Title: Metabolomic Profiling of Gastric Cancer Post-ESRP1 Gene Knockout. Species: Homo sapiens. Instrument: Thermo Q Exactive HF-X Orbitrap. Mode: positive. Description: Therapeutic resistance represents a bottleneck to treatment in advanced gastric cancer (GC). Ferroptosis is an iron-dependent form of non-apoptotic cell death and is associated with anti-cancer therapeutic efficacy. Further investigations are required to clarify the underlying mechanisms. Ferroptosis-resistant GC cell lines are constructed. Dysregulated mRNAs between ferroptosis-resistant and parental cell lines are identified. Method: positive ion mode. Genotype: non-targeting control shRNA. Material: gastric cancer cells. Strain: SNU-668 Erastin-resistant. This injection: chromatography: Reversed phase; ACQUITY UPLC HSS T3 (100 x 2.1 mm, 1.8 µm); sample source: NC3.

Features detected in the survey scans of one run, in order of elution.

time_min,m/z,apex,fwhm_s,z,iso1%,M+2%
6.28,405.260,1.8e6,2,-,-,-
6.28,243.210,1.5e6,4,-,-,-
6.28,727.459,1.1e6,3,-,-,-
6.28,437.234,1.1e6,5,-,-,-
6.28,88.128,8.0e5,9,-,-,-
6.29,112.896,2.4e6,9,-,-,-
6.29,518.323,2.0e6,4,-,-,-
6.29,282.297,1.6e6,7,-,-,-
6.29,453.342,1.4e6,17,-,-,-
6.29,772.583,1.4e6,16,-,-,-
6.29,111.008,1.2e6,4,-,-,-
6.29,133.101,9.7e5,4,-,-,-
6.29,339.289,9.7e5,7,-,-,-
6.29,212.164,9.4e5,3,-,-,-
6.29,720.552,9.2e5,5,-,-,-
6.29,108.081,9.1e5,7,-,-,-
6.29,403.232,1.3e7,3,1,21,-
6.29,526.292,4.5e6,3,-,-,-
6.29,678.477,3.1e6,3,1,36,-
6.29,311.258,2.1e6,5,-,-,-
6.29,722.503,2.0e6,4,-,-,-
6.29,313.237,1.3e6,4,-,-,-
6.29,548.273,1.3e6,2,-,-,-
6.29,747.570,1.2e6,14,-,-,-
6.29,282.368,1.1e6,9,-,-,-
6.29,182.154,8.3e5,3,-,-,-
6.29,699.406,8.1e5,2,-,-,-
6.30,103.112,9.6e6,46,1,9,-
6.30,276.232,7.5e6,8,1,23,-
6.30,441.188,5.9e6,3,1,28,-
6.30,468.307,5.7e6,3,1,29,-
6.30,634.451,3.9e6,4,1,37,-
6.30,317.210,2.1e6,3,-,-,-
6.30,683.432,1.7e6,3,-,-,-
6.30,490.289,1.4e6,3,-,-,-
6.30,522.354,1.3e6,6,-,-,-
6.30,568.337,1.2e6,8,-,-,-
6.30,417.245,1.1e6,11,-,-,-
6.30,655.381,1.1e6,2,-,-,-
6.31,226.216,9.7e6,4,1,13,-
6.31,382.440,6.8e6,4,1,24,-
6.31,590.425,4.4e6,4,1,44,-
6.31,361.273,4.2e6,4,-,-,-
6.31,452.276,3.6e6,3,-,-,-
6.31,454.388,2.7e6,3,-,-,-
6.31,595.380,2.4e6,3,-,-,-
6.31,459.328,2.4e6,3,-,-,-
6.31,359.203,2.1e6,20,-,-,-
6.31,314.341,2.0e6,6,-,-,-
6.31,639.407,1.8e6,4,-,-,-
6.31,474.258,1.2e6,5,-,-,-
6.31,179.104,1.2e6,5,-,-,-
6.32,502.292,1.0e7,3,1,27,-
6.32,517.370,9.6e6,4,1,36,-
6.32,399.271,8.4e6,4,1,17,-
6.32,288.199,6.9e6,5,1,15,-
6.32,524.274,3.4e6,3,-,-,-
6.32,457.312,2.8e6,2,-,-,-
6.32,336.230,2.6e6,5,-,-,-
6.32,308.294,2.6e6,4,-,-,-
6.32,267.156,1.6e6,3,-,-,-
6.32,251.161,1.6e6,5,-,-,-
6.32,566.321,1.4e6,4,-,-,-
6.32,292.226,1.3e6,3,-,-,-
6.32,611.354,1.3e6,2,-,-,-
6.32,768.588,1.2e6,12,-,-,-
6.32,643.283,1.1e6,5,-,-,-
6.32,310.206,9.6e5,2,-,-,-
6.32,298.273,1.1e7,4,-,-,-
6.32,487.359,7.1e6,4,1,34,-
6.32,237.145,6.3e6,5,-,-,-
6.32,516.305,6.3e6,4,-,-,-
6.32,427.302,5.9e6,4,1,24,-
6.32,544.339,5.4e6,4,1,35,-
6.32,546.399,4.8e6,2,1,32,-
6.32,163.072,4.3e6,4,-,-,-
6.32,502.373,3.7e6,3,-,-,-
6.32,337.273,3.4e6,6,-,-,-
6.32,754.536,3.2e6,14,1,56,-
6.32,746.567,3.0e6,14,-,-,-
6.32,367.245,2.6e6,6,-,-,-
6.32,150.112,2.4e6,20,-,-,-
6.32,528.307,2.3e6,5,-,-,-
6.32,348.286,1.1e6,2,-,-,-
6.33,369.260,1.1e7,5,1,18,-
6.33,320.255,7.0e6,11,1,32,-
6.33,507.328,4.3e6,3,-,-,-
6.33,551.354,3.4e6,4,-,-,-
6.33,214.216,3.1e6,4,-,-,-
6.33,500.274,2.4e6,5,-,-,-
6.33,258.243,1.7e6,2,-,-,-
6.33,357.146,1.6e6,4,-,-,-
6.33,522.346,1.5e6,4,-,-,-
6.33,89.071,1.3e6,15,-,-,-
6.33,311.219,1.2e6,4,-,-,-
6.33,223.130,1.1e6,3,-,-,-
6.33,331.208,1.0e6,4,-,-,-
6.33,768.551,1.0e6,8,-,-,-
6.34,119.086,1.0e7,3,-,-,-
6.34,282.272,5.5e6,4,-,-,-
6.34,134.071,3.8e6,33,-,-,-
6.34,463.302,3.4e6,3,1,40,-
6.34,214.180,3.0e6,4,-,-,-
6.34,558.294,2.3e6,5,-,-,-
6.34,285.297,1.8e6,23,-,-,-
6.34,458.347,1.4e6,4,-,-,-
6.34,319.302,1.0e6,6,-,-,-
6.34,113.060,8.8e5,6,-,-,-
6.35,478.290,4.7e6,3,1,24,-
6.35,548.298,1.8e6,4,-,-,-
6.35,444.331,1.7e6,3,-,-,-
6.35,283.151,1.6e6,7,-,-,-
6.35,103.125,1.3e6,18,-,-,-
6.35,217.104,1.1e6,11,-,-,-
6.35,105.043,9.8e5,5,-,-,-
6.35,102.094,8.9e5,8,-,-,-
6.36,397.279,8.6e6,37,-,-,-
6.36,542.321,7.8e6,4,1,31,-
6.36,531.273,5.7e6,2,1,51,-
6.36,235.205,5.1e6,4,-,-,-
6.36,170.117,3.3e6,3,-,-,-
6.36,217.195,2.5e6,4,-,-,-
6.36,632.357,2.2e6,3,-,-,-
6.36,153.091,2.2e6,3,-,-,-
6.36,282.260,1.9e6,7,-,-,-
6.36,449.286,1.9e6,3,-,-,-
6.36,569.229,1.8e6,2,-,-,-
6.36,299.277,1.6e6,6,-,-,-
6.36,127.112,1.3e6,7,-,-,-
6.36,215.164,1.3e6,3,-,-,-
6.36,759.571,1.2e6,11,-,-,-
6.36,129.102,1.2e6,12,-,-,-
6.36,137.096,1.2e6,3,-,-,-
6.36,186.149,1.2e6,3,-,-,-
6.36,108.081,9.3e5,2,-,-,-
6.36,456.440,4.7e6,3,1,31,-
6.36,352.245,4.1e6,4,1,20,-
6.36,368.219,3.9e6,4,-,-,-
6.36,294.242,2.5e6,4,-,-,-
6.36,155.106,2.1e6,4,-,-,-
6.36,194.115,2.0e6,5,-,-,-
6.36,363.288,1.8e6,4,-,-,-
6.36,600.467,1.7e6,3,-,-,-
6.36,282.297,1.6e6,7,-,-,-
6.36,349.183,1.2e6,15,-,-,-
6.36,553.254,1.1e6,2,-,-,-
6.36,644.492,1.1e6,3,-,-,-
6.36,449.378,7.9e5,5,-,-,-
6.37,188.128,3.8e6,3,-,-,-
6.37,102.109,2.2e6,21,-,-,-
6.37,328.320,1.8e6,3,-,-,-
6.37,556.441,1.7e6,4,-,-,-
6.37,122.096,1.6e6,30,-,-,-
6.37,561.397,1.6e6,3,-,-,-
6.37,199.169,1.3e6,6,-,-,-
6.37,528.461,1.0e6,9,-,-,-
6.37,88.097,8.2e5,2,-,-,-
6.38,504.307,2.6e6,4,-,-,-
6.38,482.323,1.3e6,4,-,-,-
6.38,559.439,8.4e5,3,-,-,-
6.39,337.234,1.0e7,3,1,18,-
6.39,243.210,5.7e6,3,-,-,-
6.39,512.415,2.0e6,4,-,-,-
6.39,222.185,1.4e6,3,-,-,-
6.39,171.149,1.4e6,7,-,-,-
6.39,353.208,1.0e6,2,-,-,-
6.39,167.107,9.6e5,6,-,-,-
6.39,414.320,8.6e5,5,-,-,-
6.39,245.135,1.2e7,21,-,-,-
6.39,240.232,1.1e7,3,1,20,-
6.39,284.294,8.4e6,20,-,-,-
6.39,516.294,4.2e6,6,-,-,-
6.39,546.354,3.7e6,4,1,38,-
6.39,340.283,3.1e6,2,-,-,-
6.39,468.389,2.0e6,3,-,-,-
6.39,233.226,1.5e6,2,-,-,-
6.39,282.191,1.3e6,8,-,-,-
6.39,159.117,1.1e6,2,-,-,-
6.39,149.096,1.0e6,5,-,-,-
6.39,157.122,9.8e5,3,-,-,-
6.40,780.552,4.5e6,8,-,-,-
6.40,429.318,4.3e6,3,-,-,-
6.40,808.581,4.1e6,10,-,-,-
6.40,466.337,4.0e6,7,-,-,-
6.40,311.313,4.0e6,18,-,-,-
6.40,266.247,3.0e6,3,-,-,-
6.40,758.568,2.8e6,17,-,-,-
6.40,371.162,2.7e6,6,-,-,-
6.40,558.436,2.2e6,4,-,-,-
6.40,784.582,1.8e6,11,-,-,-
6.40,363.224,1.7e6,16,-,-,-
6.40,746.604,1.5e6,10,-,-,-
6.40,465.308,1.2e6,2,-,-,-
6.40,437.235,1.1e6,6,-,-,-
6.40,530.321,1.1e6,3,-,-,-
6.40,289.293,1.1e6,2,-,-,-
6.40,575.412,1.0e6,2,-,-,-
6.40,121.028,8.7e5,2,-,-,-
6.41,281.195,5.1e6,19,1,19,-
6.41,508.339,3.7e6,4,-,-,-
